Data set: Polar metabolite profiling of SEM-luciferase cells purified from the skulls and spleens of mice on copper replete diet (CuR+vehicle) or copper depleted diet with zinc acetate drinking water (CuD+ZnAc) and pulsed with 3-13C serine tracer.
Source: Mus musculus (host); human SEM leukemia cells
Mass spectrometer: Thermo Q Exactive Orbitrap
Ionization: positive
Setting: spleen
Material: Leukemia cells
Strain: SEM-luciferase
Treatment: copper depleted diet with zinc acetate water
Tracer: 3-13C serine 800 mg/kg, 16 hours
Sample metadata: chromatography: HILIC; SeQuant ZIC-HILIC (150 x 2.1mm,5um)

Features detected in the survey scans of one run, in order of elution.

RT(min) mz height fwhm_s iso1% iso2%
8.51 254.102 1.2e5 6 - -
8.51 363.016 1.2e5 7 - -
8.52 375.034 4.2e5 26 - -
8.52 323.083 1.3e5 9 - -
8.52 202.070 1.2e5 16 - -
8.52 468.360 1.2e5 13 - -
8.54 433.070 5.0e5 25 - -
8.54 329.034 3.8e5 14 - -
8.54 323.094 2.9e5 17 - -
8.54 500.025 2.9e5 7 - -
8.54 120.044 2.2e5 26 - -
8.54 345.063 2.0e5 11 - -
8.54 145.097 1.8e5 9 - -
8.54 181.990 1.4e5 14 - -
8.54 124.039 1.2e5 9 - -
8.54 410.107 1.2e5 17 - -
8.56 567.021 3.2e5 14 - -
8.56 126.102 3.1e5 34 - -
8.56 364.040 2.9e5 7 - -
8.56 444.109 2.7e5 15 - -
8.56 299.061 2.7e5 23 - -
8.56 172.060 2.7e5 17 - -
8.56 227.111 2.5e5 11 - -
8.56 550.030 2.1e5 5 - -
8.56 252.102 2.1e5 6 - -
8.56 129.102 1.6e5 14 - -
8.56 175.071 1.5e5 8 - -
8.58 284.019 5.9e5 8 - -
8.58 281.052 5.8e5 22 - -
8.58 114.054 5.4e5 30 - -
8.58 148.050 3.9e5 14 - -
8.58 434.052 3.7e5 8 - -
8.58 148.010 3.1e5 16 - -
8.58 390.998 2.6e5 5 - -
8.58 86.060 2.1e5 60 - -
8.58 372.026 1.8e5 7 - -
8.58 522.019 1.5e5 19 - -
8.58 269.099 1.5e5 38 - -
8.58 403.063 1.4e5 18 - -
8.58 135.101 1.3e5 34 - -
